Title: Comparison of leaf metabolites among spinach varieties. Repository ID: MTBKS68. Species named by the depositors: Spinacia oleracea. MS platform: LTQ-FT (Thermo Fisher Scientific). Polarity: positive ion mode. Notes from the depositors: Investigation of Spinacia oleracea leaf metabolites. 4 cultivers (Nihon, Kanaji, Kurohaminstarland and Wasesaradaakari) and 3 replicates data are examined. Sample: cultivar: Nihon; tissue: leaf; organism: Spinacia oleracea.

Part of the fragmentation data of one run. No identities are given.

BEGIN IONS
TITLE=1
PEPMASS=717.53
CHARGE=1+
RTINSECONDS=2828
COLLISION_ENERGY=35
575.57 22
576.44 100
END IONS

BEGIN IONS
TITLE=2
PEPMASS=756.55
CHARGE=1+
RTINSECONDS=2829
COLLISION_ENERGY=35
285.01 19
307.23 7
323.36 10
341.53 11
342.84 9
351.41 25
368.18 11
422.36 17
432.25 6
435.07 5
453.76 37
474.08 12
476.62 58
479.78 22
486.00 17
494.21 14
502.30 100
520.32 64
533.47 11
573.64 15
601.36 17
608.53 6
609.14 17
614.66 13
615.72 11
626.59 9
635.36 8
668.73 17
681.78 12
693.36 26
711.98 47
713.15 44
713.75 16
734.26 7
739.62 17
END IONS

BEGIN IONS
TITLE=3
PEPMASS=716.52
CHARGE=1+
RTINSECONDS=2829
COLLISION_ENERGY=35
575.41 100
END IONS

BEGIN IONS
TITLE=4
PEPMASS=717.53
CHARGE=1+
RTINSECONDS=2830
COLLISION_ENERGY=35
575.56 25
576.49 100
END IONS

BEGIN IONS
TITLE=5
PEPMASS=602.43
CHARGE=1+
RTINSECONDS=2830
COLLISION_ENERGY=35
197.24 5
207.29 4
221.29 15
222.24 12
376.20 5
390.95 9
393.44 4
394.39 11
491.94 20
492.60 9
509.19 7
510.40 30
566.40 9
584.29 100
END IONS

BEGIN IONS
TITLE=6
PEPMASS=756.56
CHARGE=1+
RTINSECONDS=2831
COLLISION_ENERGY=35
217.34 6
341.50 5
365.81 15
398.80 12
455.75 30
471.54 11
476.21 25
486.84 6
494.38 22
502.40 62
503.32 13
504.41 44
510.39 14
519.35 8
520.26 27
526.35 16
545.28 38
545.89 6
575.43 25
592.49 16
599.12 7
601.45 83
606.29 28
614.17 7
615.57 16
627.75 16
697.29 30
698.16 7
699.19 17
711.36 7
712.80 100
720.15 10
734.95 5
737.03 5
739.51 29
741.77 14
END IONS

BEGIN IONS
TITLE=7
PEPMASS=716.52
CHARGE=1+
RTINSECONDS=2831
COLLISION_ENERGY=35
575.37 100
END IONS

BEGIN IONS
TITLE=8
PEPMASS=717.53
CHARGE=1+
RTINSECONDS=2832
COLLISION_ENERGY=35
575.55 20
576.52 100
END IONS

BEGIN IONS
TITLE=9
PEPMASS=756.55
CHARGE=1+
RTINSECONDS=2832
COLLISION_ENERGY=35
319.44 10
325.27 6
443.19 12
455.21 56
476.34 23
494.40 49
497.35 24
502.22 100
503.44 53
504.42 14
505.41 12
520.62 16
545.14 9
552.24 10
573.46 5
585.54 27
606.07 49
614.24 18
629.26 23
638.50 16
639.36 15
642.10 12
647.38 7
704.80 9
708.43 11
710.22 21
711.25 12
712.39 25
720.52 25
728.19 30
735.15 14
738.61 28
739.53 12
740.56 45
END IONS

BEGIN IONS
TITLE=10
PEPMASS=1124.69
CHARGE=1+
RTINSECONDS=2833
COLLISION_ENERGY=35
995.69 6
1066.52 100
1106.66 22
END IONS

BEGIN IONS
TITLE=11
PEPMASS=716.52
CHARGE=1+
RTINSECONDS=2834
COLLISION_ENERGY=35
575.40 100
END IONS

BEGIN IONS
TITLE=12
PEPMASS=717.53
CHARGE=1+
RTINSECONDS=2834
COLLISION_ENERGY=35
575.55 26
576.50 100
END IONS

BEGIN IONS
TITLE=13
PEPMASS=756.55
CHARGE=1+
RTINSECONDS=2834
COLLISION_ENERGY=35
286.03 23
309.53 14
325.34 14
353.53 7
379.30 5
454.39 64
455.72 5
476.20 49
494.37 9
501.14 8
502.30 100
503.11 6
504.36 34
520.25 39
521.98 12
527.18 40
528.24 5
567.51 6
573.78 4
575.47 21
615.62 8
630.64 8
632.34 9
665.10 17
692.97 18
697.22 11
711.86 25
713.38 25
727.81 12
733.94 19
738.41 21
739.58 24
END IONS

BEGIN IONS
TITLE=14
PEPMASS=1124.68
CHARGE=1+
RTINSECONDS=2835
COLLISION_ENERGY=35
995.61 7
1066.52 100
1106.55 23
END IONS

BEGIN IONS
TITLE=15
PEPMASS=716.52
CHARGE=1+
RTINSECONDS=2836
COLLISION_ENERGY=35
575.43 100
END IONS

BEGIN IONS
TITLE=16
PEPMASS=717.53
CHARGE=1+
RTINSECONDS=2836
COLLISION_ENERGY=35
576.32 100
END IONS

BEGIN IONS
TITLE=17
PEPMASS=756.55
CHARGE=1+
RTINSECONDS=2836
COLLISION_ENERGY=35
285.30 7
360.17 24
369.89 26
417.18 65
432.54 7
438.02 9
454.11 9
476.47 51
492.21 18
494.28 45
501.81 67
502.57 47
503.53 18
507.40 11
518.48 9
545.59 61
575.20 7
575.83 11
591.36 14
599.38 8
601.53 42
603.26 24
609.38 13
611.60 21
615.56 20
653.80 27
658.76 12
710.59 100
717.99 43
720.00 41
726.11 21
729.47 7
734.57 21
737.98 63
739.33 60
740.56 61
END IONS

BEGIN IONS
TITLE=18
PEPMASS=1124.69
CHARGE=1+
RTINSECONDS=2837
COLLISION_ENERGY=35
995.54 8
1066.01 20
1066.62 100
1106.63 26
END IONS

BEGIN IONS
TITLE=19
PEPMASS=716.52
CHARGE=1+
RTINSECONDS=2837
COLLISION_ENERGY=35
575.43 100
END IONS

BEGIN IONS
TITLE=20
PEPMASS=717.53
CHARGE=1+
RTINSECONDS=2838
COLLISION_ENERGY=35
575.58 18
576.42 100
END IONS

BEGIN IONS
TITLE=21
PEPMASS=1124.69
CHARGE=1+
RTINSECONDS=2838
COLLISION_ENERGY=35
995.66 5
1066.57 100
1106.64 26
END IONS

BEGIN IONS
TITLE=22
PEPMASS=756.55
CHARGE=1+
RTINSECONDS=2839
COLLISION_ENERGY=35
223.34 11
267.13 20
284.23 5
285.56 8
336.14 11
455.40 31
456.38 43
476.45 100
494.21 11
501.37 14
502.34 54
504.35 30
505.22 26
519.37 9
522.13 21
532.52 12
553.78 100
579.32 7
594.34 40
601.78 17
603.48 7
606.10 24
614.49 29
688.70 12
696.31 11
698.78 25
710.38 17
711.13 24
711.90 32
713.16 5
713.91 20
721.36 13
737.17 5
739.37 10
739.99 7
740.68 21
END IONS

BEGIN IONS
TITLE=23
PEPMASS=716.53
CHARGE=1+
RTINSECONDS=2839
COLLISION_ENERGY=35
575.39 100
END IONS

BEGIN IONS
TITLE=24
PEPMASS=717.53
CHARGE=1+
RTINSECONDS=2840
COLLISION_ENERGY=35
575.67 24
576.46 100
END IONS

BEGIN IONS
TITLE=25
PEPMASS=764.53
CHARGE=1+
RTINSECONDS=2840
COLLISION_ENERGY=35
311.44 5
333.29 4
337.49 8
347.25 6
379.35 7
410.14 4
423.05 6
429.20 4
443.28 8
473.58 6
475.42 6
493.45 5
503.30 7
510.60 8
539.41 7
553.27 9
567.54 16
570.36 4
585.44 100
635.30 4
654.64 4
721.82 4
728.77 10
729.39 9
END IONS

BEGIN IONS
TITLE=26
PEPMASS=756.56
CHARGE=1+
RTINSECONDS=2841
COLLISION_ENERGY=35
311.49 28
393.35 10
424.25 22
425.98 9
432.21 27
443.20 17
447.67 6
460.16 24
469.01 9
476.43 58
483.41 38
492.06 12
494.07 94
500.45 21
502.56 36
504.32 14
520.22 14
545.20 17
553.40 23
573.65 19
576.46 48
583.64 8
593.62 38
601.45 100
615.26 22
645.40 20
654.08 16
665.45 30
669.21 19
673.49 27
689.45 20
720.49 34
737.44 36
738.32 61
739.12 27
740.73 20
END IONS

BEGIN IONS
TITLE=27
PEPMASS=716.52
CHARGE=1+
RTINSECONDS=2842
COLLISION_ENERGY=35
575.39 100
END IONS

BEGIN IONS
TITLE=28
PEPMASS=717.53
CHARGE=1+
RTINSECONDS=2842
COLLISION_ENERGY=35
575.85 31
576.49 100
END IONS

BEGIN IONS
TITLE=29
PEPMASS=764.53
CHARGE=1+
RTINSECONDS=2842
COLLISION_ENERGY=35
289.31 4
431.21 10
484.60 6
489.49 7
500.46 8
501.36 7
511.37 7
567.48 21
584.88 15
585.54 100
615.39 6
633.75 8
636.62 6
652.72 5
680.61 6
721.64 8
728.63 10
729.28 6
746.41 5
END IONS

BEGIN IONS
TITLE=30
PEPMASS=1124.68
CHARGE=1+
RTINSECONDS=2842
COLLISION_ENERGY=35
995.57 6
1066.47 100
1106.60 25
END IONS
